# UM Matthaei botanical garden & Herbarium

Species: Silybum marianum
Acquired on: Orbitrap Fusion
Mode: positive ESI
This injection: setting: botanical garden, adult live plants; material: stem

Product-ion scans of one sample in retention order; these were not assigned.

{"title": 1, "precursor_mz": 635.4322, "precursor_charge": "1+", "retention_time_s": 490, "MZ": [59.050, 131.107, 163.073, 177.088, 179.104, 193.120, 207.099, 209.114, 223.130, 239.125, 253.141, 255.156, 285.166, 325.196, 369.224], "y": [5, 6, 23, 100, 33, 33, 49, 11, 85, 17, 33, 5, 5, 5, 4]}

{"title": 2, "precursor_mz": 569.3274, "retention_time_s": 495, "MZ": [423.232, 509.306, 569.326], "y": [57, 11, 100]}

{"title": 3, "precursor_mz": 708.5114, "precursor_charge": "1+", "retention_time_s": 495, "MZ": [439.203, 495.266, 551.328, 607.392, 663.453], "y": [14, 85, 100, 84, 58]}

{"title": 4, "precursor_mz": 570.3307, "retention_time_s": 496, "MZ": [245.226, 262.253, 263.237, 272.258, 280.263, 298.274, 510.309, 516.478, 534.488, 552.499, 570.330], "y": [5, 28, 7, 9, 33, 16, 9, 5, 23, 100, 30]}

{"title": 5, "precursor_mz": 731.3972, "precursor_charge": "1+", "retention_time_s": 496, "MZ": [69.045, 71.050, 173.096, 177.088, 191.107, 205.123, 207.099, 235.133, 253.141, 283.151, 301.162, 397.201, 559.266, 591.293, 607.323, 635.320, 667.344], "y": [5, 5, 12, 50, 47, 6, 100, 22, 15, 52, 6, 17, 21, 16, 4, 9, 7]}

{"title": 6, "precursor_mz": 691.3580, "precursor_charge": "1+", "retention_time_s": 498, "MZ": [59.050, 177.088, 179.104, 193.120, 207.099, 223.130, 233.090, 253.141, 265.176, 269.172, 295.187, 481.256, 499.267, 561.225, 635.293, 655.492, 691.358], "y": [2, 50, 2, 32, 13, 44, 4, 17, 3, 9, 7, 20, 2, 4, 4, 3, 100]}

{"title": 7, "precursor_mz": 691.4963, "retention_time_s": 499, "MZ": [177.088, 179.104, 193.120, 207.099, 223.130, 239.161, 253.141, 265.177, 269.172, 295.188, 341.228, 411.270, 481.256, 655.490], "y": [93, 4, 64, 28, 100, 5, 40, 7, 23, 20, 7, 5, 9, 11]}

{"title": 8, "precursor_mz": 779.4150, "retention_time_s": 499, "MZ": [184.073, 185.077, 779.408], "y": [77, 9, 100]}

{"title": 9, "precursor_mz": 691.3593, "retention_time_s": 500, "MZ": [177.088, 179.104, 193.120, 207.099, 223.130, 239.161, 253.140, 265.177, 269.172, 295.188, 341.229, 411.271, 481.256, 635.296, 655.490, 691.357], "y": [54, 4, 39, 17, 58, 4, 20, 4, 12, 13, 4, 3, 6, 3, 3, 100]}

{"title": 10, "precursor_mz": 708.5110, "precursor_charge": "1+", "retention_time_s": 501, "MZ": [439.203, 495.266, 551.328, 607.391, 663.453], "y": [12, 100, 100, 93, 72]}

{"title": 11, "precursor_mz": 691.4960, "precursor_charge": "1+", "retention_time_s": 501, "MZ": [59.050, 131.107, 177.088, 193.120, 207.099, 223.130, 239.162, 253.141, 265.177, 269.172, 295.188], "y": [4, 4, 100, 66, 27, 85, 4, 25, 5, 13, 17]}

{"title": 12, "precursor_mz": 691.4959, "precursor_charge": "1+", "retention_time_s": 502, "MZ": [131.107, 177.088, 193.120, 207.099, 223.130, 253.141, 265.177, 269.172, 295.188], "y": [4, 100, 63, 28, 86, 21, 6, 10, 19]}

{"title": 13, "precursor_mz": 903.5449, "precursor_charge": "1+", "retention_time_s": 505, "MZ": [71.050, 135.080, 173.096, 177.088, 191.107, 193.120, 205.122, 207.099, 223.130, 235.133, 253.141, 283.152, 329.193, 559.264, 561.281, 575.296, 591.294, 603.294, 605.307, 635.318, 637.336, 645.339, 647.356, 677.366, 689.366, 691.378, 721.390, 903.555], "y": [6, 7, 11, 100, 90, 13, 17, 92, 41, 9, 81, 31, 17, 12, 12, 5, 12, 7, 10, 8, 6, 21, 9, 13, 10, 6, 11, 18]}

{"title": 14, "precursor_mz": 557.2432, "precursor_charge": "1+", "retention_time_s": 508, "MZ": [341.105, 397.170, 453.195, 511.234, 557.242], "y": [11, 21, 100, 83, 19]}

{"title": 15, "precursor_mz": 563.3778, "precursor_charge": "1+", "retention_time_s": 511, "MZ": [84.898, 174.067, 177.089, 193.120, 207.099, 223.130, 253.140, 263.062, 283.151, 299.180, 329.193, 369.222], "y": [6, 5, 94, 13, 100, 46, 78, 5, 19, 7, 25, 8]}
